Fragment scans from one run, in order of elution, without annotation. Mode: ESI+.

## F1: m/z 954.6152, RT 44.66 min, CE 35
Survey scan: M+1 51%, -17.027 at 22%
data = [(935.925,93),(825.312,138),(806.788,46),(790.311,98),(773.847,40),(748.637,40),(613.556,999),(612.944,79),(595.368,254),(521.265,105),(479.311,60),(338.320,53),(335.098,70),(283.095,43)]

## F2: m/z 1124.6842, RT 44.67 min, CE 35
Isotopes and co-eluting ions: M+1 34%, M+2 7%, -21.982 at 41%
data = [(1106.653,251),(1105.685,218),(1096.644,39),(1066.614,999),(1065.618,868),(1038.602,37),(995.648,68),(994.601,62)]

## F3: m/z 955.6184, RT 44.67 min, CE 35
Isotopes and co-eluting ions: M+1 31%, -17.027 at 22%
data = [(937.292,256),(919.782,594),(883.892,330),(873.871,452),(808.046,343),(799.422,330),(793.588,426),(792.363,246),(638.180,355),(624.762,264),(614.507,305),(613.882,999),(477.334,325),(323.065,296)]

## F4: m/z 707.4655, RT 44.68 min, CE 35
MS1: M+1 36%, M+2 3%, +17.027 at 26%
data = [(689.432,55),(613.443,54),(595.495,999),(577.491,33),(539.601,33),(521.495,30)]

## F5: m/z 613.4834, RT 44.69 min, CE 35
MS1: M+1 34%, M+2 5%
data = [(595.396,999),(577.529,65),(557.378,82),(543.627,81),(539.487,268),(529.427,82),(521.547,454),(503.488,190),(489.468,105),(475.252,69),(433.315,60),(337.370,95),(335.331,93),(333.411,68)]

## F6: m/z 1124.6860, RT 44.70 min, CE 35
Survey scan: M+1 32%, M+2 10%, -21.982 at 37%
data = [(1106.650,246),(1105.678,60),(1096.795,35),(1066.645,999),(1065.660,297),(1038.662,39),(995.604,65)]

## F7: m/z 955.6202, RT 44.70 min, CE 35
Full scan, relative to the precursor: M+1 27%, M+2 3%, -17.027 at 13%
data = [(937.194,860),(873.794,286),(845.812,368),(843.197,285),(740.787,557),(696.297,262),(641.000,331),(614.247,999),(613.098,517),(523.099,260),(479.477,925),(371.384,275),(335.245,502),(308.965,461)]

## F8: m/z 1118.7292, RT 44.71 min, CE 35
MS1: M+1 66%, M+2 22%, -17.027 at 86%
data = [(1109.652,191),(1091.733,625),(1017.366,179),(1008.769,434),(1000.593,131),(962.485,999),(948.959,294),(896.035,190),(860.495,325),(856.798,283),(731.423,377),(706.238,315),(664.075,345),(537.338,198)]

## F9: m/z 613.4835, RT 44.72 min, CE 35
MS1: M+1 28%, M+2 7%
data = [(595.445,999),(577.605,68),(559.450,62),(543.438,98),(539.451,259),(529.473,63),(521.411,470),(517.507,92),(503.346,248),(489.426,80),(475.349,68),(451.441,63),(337.381,111),(335.369,112)]

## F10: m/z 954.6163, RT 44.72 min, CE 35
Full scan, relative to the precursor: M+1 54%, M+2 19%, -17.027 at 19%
data = [(936.272,164),(872.826,70),(824.746,101),(807.316,80),(697.247,102),(628.543,67),(613.473,999),(595.439,285),(539.598,97),(535.504,51),(485.722,53),(449.124,58),(383.166,56),(357.985,49)]

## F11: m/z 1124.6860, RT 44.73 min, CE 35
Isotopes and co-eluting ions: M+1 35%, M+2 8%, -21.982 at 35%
data = [(1106.608,215),(1105.659,143),(1096.674,33),(1066.620,999),(1065.661,620),(1038.664,37),(995.664,71),(994.661,58)]

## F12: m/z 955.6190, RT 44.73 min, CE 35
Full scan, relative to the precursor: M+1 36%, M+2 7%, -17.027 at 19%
data = [(937.858,365),(937.201,522),(843.162,267),(826.596,390),(825.823,999),(758.313,517),(740.620,361),(699.372,263),(626.688,306),(614.785,623),(613.373,681),(454.071,336),(335.811,508),(334.847,535)]

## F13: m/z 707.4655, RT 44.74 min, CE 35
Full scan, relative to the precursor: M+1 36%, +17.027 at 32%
data = [(689.575,36),(613.552,108),(609.624,35),(595.433,999),(539.513,53),(521.665,66),(409.417,36)]

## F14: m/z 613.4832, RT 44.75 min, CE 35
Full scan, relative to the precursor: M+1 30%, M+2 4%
data = [(595.470,999),(577.540,97),(557.472,112),(539.534,328),(529.457,118),(521.513,497),(517.472,67),(503.452,205),(489.370,117),(461.344,59),(375.294,59),(337.387,110),(335.301,138),(299.216,59)]

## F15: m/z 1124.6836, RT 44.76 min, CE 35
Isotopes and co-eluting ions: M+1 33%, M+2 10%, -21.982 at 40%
data = [(1106.680,250),(1105.693,210),(1096.617,31),(1066.626,912),(1065.665,999),(1038.666,39),(1037.643,49),(995.624,56),(994.624,73)]

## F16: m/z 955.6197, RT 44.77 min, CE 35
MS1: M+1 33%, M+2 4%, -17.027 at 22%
data = [(937.372,556),(920.414,229),(919.537,378),(827.524,329),(807.603,249),(795.491,242),(688.049,370),(667.591,400),(614.674,999),(578.852,685),(530.244,389),(494.420,256),(399.468,377),(335.868,804)]

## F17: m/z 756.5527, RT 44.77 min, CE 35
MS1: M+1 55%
data = [(738.955,92),(697.137,82),(680.958,190),(658.711,55),(644.497,91),(629.384,159),(626.569,121),(618.098,58),(615.414,217),(571.398,288),(500.195,500),(496.477,745),(478.347,999),(355.361,110)]

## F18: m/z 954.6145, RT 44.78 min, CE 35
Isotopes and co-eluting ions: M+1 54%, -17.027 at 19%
data = [(936.327,150),(925.923,80),(840.422,59),(837.413,42),(825.513,51),(774.542,63),(772.961,40),(757.426,64),(692.765,40),(613.437,999),(595.568,359),(337.293,56),(335.135,40),(293.359,113)]

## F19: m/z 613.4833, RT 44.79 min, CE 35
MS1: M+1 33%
data = [(595.438,999),(577.596,82),(557.415,107),(543.431,50),(539.502,252),(529.462,68),(521.504,404),(517.518,82),(503.510,200),(489.450,112),(487.425,51),(383.333,53),(337.369,94),(335.233,96)]

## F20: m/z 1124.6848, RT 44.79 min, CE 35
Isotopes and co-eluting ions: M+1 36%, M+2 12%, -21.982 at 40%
data = [(1106.580,244),(1105.646,194),(1096.707,39),(1095.589,30),(1066.646,999),(1065.657,874),(1038.654,31),(995.597,74),(994.603,63)]

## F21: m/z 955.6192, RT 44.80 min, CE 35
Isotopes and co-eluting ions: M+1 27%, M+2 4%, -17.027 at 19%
data = [(937.389,750),(926.740,264),(899.405,368),(874.596,999),(836.153,556),(823.700,336),(814.579,548),(647.559,631),(614.628,390),(613.430,515),(536.220,393),(529.443,313),(463.273,377),(335.374,318)]

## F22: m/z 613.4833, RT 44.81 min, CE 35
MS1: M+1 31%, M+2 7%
data = [(595.408,999),(577.555,98),(557.541,113),(543.449,83),(539.446,280),(529.399,77),(521.385,528),(515.433,60),(503.366,299),(489.458,108),(475.284,60),(337.352,158),(335.370,75),(333.320,65)]

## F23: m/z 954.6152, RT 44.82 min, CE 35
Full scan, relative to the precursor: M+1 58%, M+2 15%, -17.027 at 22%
data = [(936.328,145),(879.574,50),(872.201,31),(825.290,34),(791.928,48),(749.085,32),(614.065,51),(613.419,999),(595.328,98),(539.756,59),(507.350,35),(503.343,38),(489.154,39),(335.298,53)]

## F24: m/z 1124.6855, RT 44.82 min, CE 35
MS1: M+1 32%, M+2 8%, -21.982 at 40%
data = [(1106.611,241),(1105.645,177),(1096.582,37),(1066.608,999),(1065.667,806),(1038.698,33),(995.670,69),(994.604,58)]

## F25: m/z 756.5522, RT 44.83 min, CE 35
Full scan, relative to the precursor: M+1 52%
data = [(738.380,79),(728.231,97),(697.819,65),(658.495,287),(644.539,172),(626.621,76),(615.445,325),(518.040,227),(500.430,521),(496.345,999),(478.405,610),(476.325,206),(455.163,189),(381.194,70)]

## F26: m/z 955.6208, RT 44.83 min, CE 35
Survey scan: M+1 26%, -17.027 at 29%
data = [(942.040,719),(937.384,606),(919.255,183),(909.189,261),(869.386,153),(843.440,227),(825.832,999),(816.921,386),(807.340,324),(676.403,211),(659.928,287),(614.551,331),(337.162,268),(333.282,258)]

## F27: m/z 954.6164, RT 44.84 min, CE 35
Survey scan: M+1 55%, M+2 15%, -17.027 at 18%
data = [(936.354,240),(873.847,47),(872.643,131),(825.468,127),(807.270,77),(791.670,40),(789.448,91),(757.297,84),(756.165,37),(613.437,999),(595.695,76),(543.409,68),(340.876,37),(308.178,52)]

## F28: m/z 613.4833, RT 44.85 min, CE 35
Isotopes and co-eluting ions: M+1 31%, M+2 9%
data = [(595.471,999),(577.443,136),(557.495,100),(539.505,361),(529.424,113),(521.440,516),(517.537,85),(515.248,117),(503.516,230),(489.418,138),(475.396,110),(369.435,82),(335.328,110),(333.339,80)]

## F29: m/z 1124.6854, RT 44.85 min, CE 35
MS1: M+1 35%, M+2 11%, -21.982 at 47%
data = [(1106.709,234),(1105.846,117),(1066.636,999),(1065.602,438),(1038.651,37),(995.649,69),(994.728,39)]

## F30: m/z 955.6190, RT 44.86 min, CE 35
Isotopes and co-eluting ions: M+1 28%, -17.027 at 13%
data = [(937.194,999),(919.398,210),(880.458,65),(843.264,123),(826.119,374),(825.369,143),(807.534,186),(737.165,57),(677.985,57),(444.265,123),(430.930,92),(313.275,65),(309.381,72),(308.195,60)]

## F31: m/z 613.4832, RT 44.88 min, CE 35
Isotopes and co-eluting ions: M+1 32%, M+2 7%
data = [(595.470,999),(557.506,110),(543.416,82),(539.440,236),(529.462,76),(521.487,518),(517.469,71),(503.443,181),(489.366,110),(475.450,74),(337.344,91),(335.323,77),(333.267,92),(317.307,78)]

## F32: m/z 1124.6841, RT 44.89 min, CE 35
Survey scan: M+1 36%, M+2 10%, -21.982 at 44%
data = [(1106.613,248),(1105.619,167),(1096.632,39),(1095.563,33),(1066.639,999),(1065.686,750),(1038.684,40),(995.595,81),(994.482,60)]

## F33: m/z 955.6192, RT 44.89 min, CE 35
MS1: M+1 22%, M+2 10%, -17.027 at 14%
data = [(937.251,999),(873.790,681),(869.765,330),(867.138,333),(843.453,303),(826.579,375),(825.725,298),(646.197,643),(614.593,502),(613.239,617),(575.013,311),(554.717,223),(552.200,231),(336.158,221)]

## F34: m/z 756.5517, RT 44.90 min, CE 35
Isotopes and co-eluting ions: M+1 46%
data = [(737.957,125),(688.423,101),(658.683,59),(644.812,157),(640.245,159),(615.355,320),(613.206,124),(598.442,77),(573.150,154),(571.361,63),(559.575,123),(500.566,999),(496.171,188),(478.411,260)]

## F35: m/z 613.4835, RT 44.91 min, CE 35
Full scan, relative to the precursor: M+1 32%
data = [(595.466,999),(577.350,97),(543.469,89),(539.501,310),(529.428,85),(521.537,495),(515.396,73),(503.452,194),(501.362,55),(489.445,101),(448.231,75),(447.387,58),(337.396,96),(335.333,96)]

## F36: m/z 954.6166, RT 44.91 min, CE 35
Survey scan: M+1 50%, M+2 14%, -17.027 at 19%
data = [(936.133,76),(887.108,61),(873.130,145),(825.258,119),(823.879,50),(807.247,78),(774.784,67),(757.474,91),(613.491,999),(595.404,235),(543.623,44),(503.516,35),(337.301,52),(335.402,82)]

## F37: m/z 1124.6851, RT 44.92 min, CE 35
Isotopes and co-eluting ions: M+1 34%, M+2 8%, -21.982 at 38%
data = [(1106.684,224),(1105.783,172),(1096.670,37),(1066.662,999),(1065.668,638),(1038.633,40),(995.561,62),(994.597,46)]

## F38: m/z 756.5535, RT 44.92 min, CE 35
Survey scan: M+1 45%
data = [(739.484,87),(728.804,71),(710.175,113),(686.933,74),(658.606,77),(644.455,345),(615.421,312),(597.162,135),(573.434,87),(558.495,601),(500.429,999),(496.516,201),(478.309,348),(476.284,224)]

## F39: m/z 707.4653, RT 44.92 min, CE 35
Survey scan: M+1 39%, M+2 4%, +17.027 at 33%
data = [(689.808,33),(613.346,75),(595.516,999),(539.497,42),(521.267,51)]

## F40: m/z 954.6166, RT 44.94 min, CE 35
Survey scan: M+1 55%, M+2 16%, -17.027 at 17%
data = [(936.623,154),(917.966,51),(893.787,60),(879.439,113),(872.461,109),(825.303,57),(613.553,999),(521.613,81),(503.499,73),(479.361,59),(449.401,65),(429.184,61),(365.274,53),(333.208,80)]

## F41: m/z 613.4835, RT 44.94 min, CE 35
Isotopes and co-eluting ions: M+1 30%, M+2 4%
data = [(595.442,999),(577.409,66),(557.244,84),(543.387,84),(539.461,295),(529.468,67),(521.494,452),(517.436,100),(503.478,217),(489.308,77),(355.341,60),(337.358,93),(335.301,118),(259.241,54)]

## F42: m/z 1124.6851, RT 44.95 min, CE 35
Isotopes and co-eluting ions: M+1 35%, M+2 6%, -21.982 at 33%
data = [(1106.646,264),(1105.681,134),(1096.667,37),(1066.679,999),(1065.819,706),(1038.606,37),(995.564,72),(994.570,48)]

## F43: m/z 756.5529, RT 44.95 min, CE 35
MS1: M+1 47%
data = [(738.659,75),(728.335,222),(658.760,158),(615.372,55),(604.096,74),(573.474,398),(567.353,58),(547.527,85),(500.306,999),(496.420,482),(478.387,862),(473.161,94),(351.988,56),(251.175,129)]

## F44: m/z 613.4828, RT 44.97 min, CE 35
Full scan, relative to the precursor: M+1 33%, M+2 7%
data = [(595.485,999),(577.476,68),(557.433,107),(543.472,119),(539.362,326),(529.468,62),(521.408,549),(503.449,197),(489.495,107),(448.263,63),(337.213,114),(335.350,118),(315.261,63),(241.287,90)]

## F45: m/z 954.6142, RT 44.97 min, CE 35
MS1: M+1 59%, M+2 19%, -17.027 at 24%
data = [(936.037,218),(905.236,63),(853.504,54),(807.577,66),(774.765,91),(721.515,63),(693.253,118),(613.573,999),(612.812,95),(595.518,114),(558.029,79),(529.540,62),(354.117,53),(335.268,72)]

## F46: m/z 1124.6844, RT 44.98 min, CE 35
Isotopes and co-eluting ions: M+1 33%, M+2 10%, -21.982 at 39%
data = [(1106.656,233),(1105.664,238),(1096.721,32),(1095.689,36),(1066.649,952),(1065.676,999),(1038.662,41),(1037.689,35),(995.567,73),(994.633,74),(863.563,30)]

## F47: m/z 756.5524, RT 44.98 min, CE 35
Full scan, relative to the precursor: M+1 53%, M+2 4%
data = [(738.010,160),(718.924,74),(660.392,58),(643.654,181),(615.331,330),(576.255,46),(518.600,130),(500.299,680),(496.173,999),(478.318,288),(474.018,63),(448.270,89),(380.277,58),(374.429,66)]

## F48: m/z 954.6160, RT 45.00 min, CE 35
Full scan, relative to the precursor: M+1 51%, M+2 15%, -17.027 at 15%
data = [(936.581,73),(935.817,57),(873.310,73),(829.054,42),(825.260,70),(807.572,45),(791.394,55),(770.943,46),(613.511,999),(595.526,109),(517.349,45),(433.374,52),(432.356,63),(337.362,54)]

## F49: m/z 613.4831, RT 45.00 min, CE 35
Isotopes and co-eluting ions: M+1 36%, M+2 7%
data = [(595.494,999),(557.540,58),(555.572,51),(543.506,51),(539.484,276),(529.456,82),(521.423,450),(517.436,60),(503.352,209),(489.438,105),(475.415,63),(337.304,102),(335.406,76),(333.276,68)]

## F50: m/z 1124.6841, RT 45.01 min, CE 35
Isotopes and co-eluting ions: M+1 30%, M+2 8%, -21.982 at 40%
data = [(1106.645,255),(1105.640,231),(1096.629,34),(1095.609,37),(1066.628,999),(1065.626,950),(1037.665,35),(995.644,69),(994.560,83)]

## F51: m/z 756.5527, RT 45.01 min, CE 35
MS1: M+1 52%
data = [(738.443,463),(725.179,201),(658.320,367),(615.322,536),(599.636,262),(597.472,889),(573.454,240),(518.423,498),(517.083,529),(500.454,757),(496.170,999),(494.371,184),(478.464,191),(374.192,179)]

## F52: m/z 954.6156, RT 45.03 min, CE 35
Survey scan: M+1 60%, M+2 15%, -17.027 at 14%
data = [(936.248,147),(872.393,58),(842.400,84),(825.453,89),(774.280,71),(757.398,64),(698.390,77),(697.342,67),(614.135,75),(613.454,999),(595.454,160),(539.585,51),(521.533,88),(335.188,51)]

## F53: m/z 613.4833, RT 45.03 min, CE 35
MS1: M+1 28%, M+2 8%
data = [(595.398,999),(577.477,75),(557.512,133),(543.409,85),(539.469,291),(529.277,73),(521.503,504),(503.462,236),(489.287,111),(475.411,62),(397.365,57),(341.283,64),(337.347,104),(333.379,59)]

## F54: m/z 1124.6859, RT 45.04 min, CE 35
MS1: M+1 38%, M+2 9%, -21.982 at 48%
data = [(1106.689,285),(1105.639,170),(1096.575,38),(1095.699,31),(1066.616,999),(1065.719,892),(1038.670,42),(1037.626,31),(995.616,75),(994.536,71)]

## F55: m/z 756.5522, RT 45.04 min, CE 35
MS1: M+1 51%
data = [(739.058,350),(725.331,506),(724.224,292),(698.518,225),(644.730,250),(615.400,999),(604.484,227),(518.386,281),(502.594,295),(500.363,516),(496.304,875),(478.453,433),(464.425,634),(268.100,206)]

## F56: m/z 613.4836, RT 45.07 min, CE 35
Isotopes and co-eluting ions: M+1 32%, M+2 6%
data = [(595.465,999),(577.346,69),(557.418,89),(543.452,57),(539.444,287),(529.415,85),(521.509,554),(517.493,51),(503.376,227),(489.437,95),(475.378,51),(337.373,116),(335.349,131),(259.234,52)]

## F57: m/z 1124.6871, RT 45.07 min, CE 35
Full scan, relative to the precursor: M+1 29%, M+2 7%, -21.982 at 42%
data = [(1106.626,233),(1105.621,169),(1096.725,38),(1095.588,33),(1066.593,999),(1065.658,820),(1038.657,36),(995.640,63),(994.568,66)]

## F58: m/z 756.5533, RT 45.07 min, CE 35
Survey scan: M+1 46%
data = [(738.075,108),(657.958,132),(644.264,604),(615.296,230),(597.821,61),(596.879,196),(573.467,109),(518.777,346),(500.405,999),(499.008,77),(496.289,832),(478.414,413),(424.207,94),(332.246,137)]

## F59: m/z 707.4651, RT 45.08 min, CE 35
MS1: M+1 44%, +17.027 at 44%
data = [(689.428,57),(613.576,82),(609.416,64),(595.436,999),(539.370,42),(521.285,30)]

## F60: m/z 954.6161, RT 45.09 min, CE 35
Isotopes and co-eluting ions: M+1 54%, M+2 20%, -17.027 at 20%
data = [(937.732,65),(936.387,107),(926.688,73),(825.356,50),(772.159,45),(757.263,145),(613.522,999),(595.486,83),(577.367,32),(415.268,42),(335.349,98)]

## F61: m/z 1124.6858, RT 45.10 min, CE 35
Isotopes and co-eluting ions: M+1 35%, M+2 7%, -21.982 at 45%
data = [(1106.638,252),(1105.599,176),(1096.700,41),(1066.619,999),(1065.701,785),(1038.649,49),(995.615,72),(994.598,65),(864.598,30)]

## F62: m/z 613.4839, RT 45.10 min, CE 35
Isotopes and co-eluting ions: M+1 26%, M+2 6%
data = [(595.439,999),(577.485,122),(557.423,123),(543.295,76),(539.513,320),(529.485,74),(521.415,547),(517.435,93),(503.401,290),(489.285,78),(451.351,65),(397.303,65),(337.400,107),(335.401,122)]

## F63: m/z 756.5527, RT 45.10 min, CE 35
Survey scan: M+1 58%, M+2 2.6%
data = [(720.674,176),(710.458,176),(698.032,99),(667.850,90),(658.331,299),(644.649,374),(615.134,686),(603.262,127),(513.380,222),(500.248,563),(496.182,999),(417.167,258),(342.276,118),(263.182,137)]

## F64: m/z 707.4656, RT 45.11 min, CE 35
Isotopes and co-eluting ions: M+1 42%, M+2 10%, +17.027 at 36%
data = [(613.538,80),(595.399,999),(577.668,40),(521.346,47)]

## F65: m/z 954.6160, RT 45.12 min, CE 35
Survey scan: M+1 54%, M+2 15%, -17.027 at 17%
data = [(936.329,227),(872.418,84),(825.318,85),(807.825,145),(744.654,53),(702.388,55),(613.460,999),(595.650,109),(577.706,73),(497.232,71),(391.466,56),(337.354,69),(335.314,95),(319.078,57)]

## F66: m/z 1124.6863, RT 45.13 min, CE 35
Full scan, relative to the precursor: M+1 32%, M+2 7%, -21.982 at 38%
data = [(1106.692,278),(1105.611,132),(1096.672,41),(1066.608,999),(1065.633,598),(1038.667,44),(995.567,60),(994.584,51)]

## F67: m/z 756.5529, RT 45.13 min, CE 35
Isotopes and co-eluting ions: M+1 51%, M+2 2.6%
data = [(739.756,321),(738.192,109),(658.485,597),(644.869,104),(644.261,443),(626.406,213),(617.754,100),(615.587,671),(549.438,113),(500.224,507),(496.418,999),(478.237,601),(387.228,190),(335.682,172)]

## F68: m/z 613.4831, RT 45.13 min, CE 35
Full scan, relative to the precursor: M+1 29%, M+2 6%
data = [(595.453,999),(577.505,122),(557.502,71),(539.453,261),(531.305,79),(529.489,72),(521.449,468),(515.470,61),(503.349,234),(489.516,95),(448.417,85),(337.300,74),(335.321,110),(323.322,65)]

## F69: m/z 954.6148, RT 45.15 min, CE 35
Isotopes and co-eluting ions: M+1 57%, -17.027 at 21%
data = [(937.829,44),(936.886,213),(936.054,155),(872.452,64),(824.521,54),(807.231,80),(774.889,152),(655.132,92),(613.515,999),(595.408,104),(521.161,45),(503.589,68),(388.217,46),(387.382,44)]

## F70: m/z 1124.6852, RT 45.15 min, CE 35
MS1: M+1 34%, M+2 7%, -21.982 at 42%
data = [(1106.665,245),(1105.680,222),(1096.706,41),(1095.649,38),(1066.599,999),(1065.626,916),(1038.637,42),(1037.639,37),(995.540,78),(994.570,76)]

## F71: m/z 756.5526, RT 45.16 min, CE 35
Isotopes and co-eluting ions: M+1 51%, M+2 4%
data = [(738.216,315),(713.370,168),(658.663,442),(615.380,372),(605.354,190),(602.630,171),(598.681,246),(596.826,216),(573.469,244),(518.007,208),(500.342,999),(496.175,376),(478.410,847),(363.385,145)]

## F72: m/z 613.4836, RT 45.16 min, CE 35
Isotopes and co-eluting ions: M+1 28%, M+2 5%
data = [(595.505,999),(577.479,109),(543.404,133),(539.386,247),(529.474,70),(521.520,535),(517.421,70),(503.492,189),(491.508,100),(489.323,92),(411.354,76),(355.260,72),(337.262,127),(335.305,119)]

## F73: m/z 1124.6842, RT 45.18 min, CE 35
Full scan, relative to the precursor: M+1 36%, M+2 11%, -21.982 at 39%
data = [(1106.616,239),(1105.657,102),(1096.734,39),(1066.636,999),(1065.631,479),(1038.655,38),(995.579,78),(994.705,40)]

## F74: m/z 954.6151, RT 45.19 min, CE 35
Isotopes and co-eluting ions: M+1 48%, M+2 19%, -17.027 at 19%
data = [(936.260,222),(842.322,69),(830.100,48),(825.375,59),(807.091,186),(774.805,58),(767.649,60),(760.840,66),(757.105,57),(614.028,60),(613.355,999),(595.600,199),(521.369,73),(477.684,70)]

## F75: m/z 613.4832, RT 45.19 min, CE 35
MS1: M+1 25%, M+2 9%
data = [(595.455,999),(577.504,76),(557.425,99),(543.441,75),(539.369,340),(529.419,84),(521.488,394),(515.434,63),(503.456,279),(489.401,108),(477.410,61),(448.423,61),(337.390,110),(335.297,69)]

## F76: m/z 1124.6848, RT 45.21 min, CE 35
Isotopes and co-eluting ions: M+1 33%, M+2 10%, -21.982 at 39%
data = [(1106.637,245),(1105.658,82),(1096.656,36),(1066.593,999),(1065.589,401),(995.690,71),(994.587,33)]

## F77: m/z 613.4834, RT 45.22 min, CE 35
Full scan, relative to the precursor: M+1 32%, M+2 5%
data = [(595.432,999),(577.548,96),(557.420,115),(543.466,99),(539.485,291),(529.466,71),(521.434,559),(515.461,74),(503.474,223),(489.332,125),(451.327,67),(448.438,90),(337.371,101),(335.375,117)]

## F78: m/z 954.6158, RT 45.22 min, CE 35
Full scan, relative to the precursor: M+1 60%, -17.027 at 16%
data = [(936.304,184),(935.198,61),(872.531,41),(867.646,48),(825.396,57),(809.421,42),(781.002,66),(757.348,130),(697.446,60),(613.510,999),(595.400,140),(573.366,54),(570.891,40),(425.303,52)]

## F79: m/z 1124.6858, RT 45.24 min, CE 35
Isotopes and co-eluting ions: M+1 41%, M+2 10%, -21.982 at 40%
data = [(1106.580,267),(1105.646,172),(1096.609,39),(1066.640,999),(1065.681,774),(1038.669,32),(1037.740,30),(995.678,81),(994.561,51)]

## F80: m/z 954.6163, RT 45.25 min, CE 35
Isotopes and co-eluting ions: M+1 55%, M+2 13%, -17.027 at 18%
data = [(936.466,244),(897.497,100),(757.472,256),(741.096,87),(697.461,181),(680.676,73),(627.192,90),(613.483,999),(595.578,124),(575.565,74),(535.085,102),(521.485,94),(367.118,99),(335.070,82)]

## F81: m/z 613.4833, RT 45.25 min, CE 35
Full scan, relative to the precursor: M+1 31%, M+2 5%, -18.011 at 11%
data = [(595.443,999),(577.613,72),(557.495,77),(539.465,253),(529.361,56),(521.501,429),(517.468,61),(515.432,59),(503.487,234),(489.281,88),(461.350,58),(448.322,90),(335.321,87),(333.243,73)]

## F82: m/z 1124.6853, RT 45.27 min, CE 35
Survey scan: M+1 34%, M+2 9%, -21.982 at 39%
data = [(1106.666,253),(1105.662,67),(1096.739,36),(1066.628,999),(1065.633,323),(995.702,57),(994.586,32)]

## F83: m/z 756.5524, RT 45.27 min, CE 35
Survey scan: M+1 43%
data = [(738.144,118),(659.991,892),(658.191,562),(644.107,117),(599.871,59),(510.079,225),(500.313,999),(496.289,934),(492.689,133),(478.288,653),(441.052,177),(343.372,258),(265.173,391)]

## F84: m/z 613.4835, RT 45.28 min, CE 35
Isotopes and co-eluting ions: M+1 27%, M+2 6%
data = [(595.436,999),(577.465,89),(557.393,126),(543.311,70),(539.512,342),(529.299,114),(521.454,420),(517.510,68),(503.398,253),(489.445,76),(487.329,56),(448.352,90),(337.282,98),(335.227,82)]

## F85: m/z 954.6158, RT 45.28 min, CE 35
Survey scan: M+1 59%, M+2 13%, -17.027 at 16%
data = [(936.464,224),(935.754,139),(807.237,53),(791.546,44),(757.637,105),(699.456,42),(613.506,999),(595.428,166),(557.958,60),(543.315,83),(537.310,57),(521.249,78),(497.606,48),(335.289,85)]

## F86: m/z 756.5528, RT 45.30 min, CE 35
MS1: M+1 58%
data = [(644.310,312),(642.464,279),(625.686,282),(615.831,131),(564.013,111),(545.546,303),(500.260,999),(496.361,270),(478.253,306),(473.657,171),(434.946,157),(361.020,78),(328.385,114),(309.218,219)]

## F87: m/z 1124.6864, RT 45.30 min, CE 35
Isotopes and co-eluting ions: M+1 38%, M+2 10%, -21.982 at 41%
data = [(1106.665,256),(1105.702,223),(1096.642,42),(1095.673,37),(1066.586,999),(1065.657,944),(1038.608,32),(1037.693,34),(995.712,72),(994.583,74)]

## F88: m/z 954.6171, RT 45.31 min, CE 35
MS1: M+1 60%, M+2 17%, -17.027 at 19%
data = [(936.150,165),(864.350,97),(842.475,67),(825.437,98),(789.409,75),(774.229,145),(762.258,76),(757.488,98),(701.324,74),(613.398,999),(595.508,72),(577.808,81),(521.328,74),(333.298,71)]

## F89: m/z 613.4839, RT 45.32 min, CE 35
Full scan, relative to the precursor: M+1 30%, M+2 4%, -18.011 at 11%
data = [(595.448,999),(577.481,79),(557.418,66),(543.421,89),(539.432,263),(529.418,76),(521.464,527),(503.357,190),(489.381,64),(475.332,62),(461.329,56),(448.331,108),(383.422,70),(335.335,88)]

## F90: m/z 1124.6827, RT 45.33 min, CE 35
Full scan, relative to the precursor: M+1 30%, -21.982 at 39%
data = [(1106.602,259),(1105.663,113),(1096.673,39),(1066.652,999),(1065.644,528),(1038.646,33),(995.596,64),(994.617,44)]

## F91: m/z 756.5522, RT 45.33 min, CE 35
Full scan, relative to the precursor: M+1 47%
data = [(739.792,120),(738.347,347),(658.434,325),(657.162,277),(644.139,896),(615.819,98),(599.088,471),(548.763,107),(502.353,210),(500.383,993),(496.254,999),(478.383,256),(474.726,74),(457.419,63)]

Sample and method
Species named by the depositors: Brassica oleracea var. capitata
Instrument: LTQ-FT (Thermo Fisher Scientific)
Sample: tissue: leaf; organism: Brassica oleracea var. capitata; cultivar: Satsuki Jouou
Study: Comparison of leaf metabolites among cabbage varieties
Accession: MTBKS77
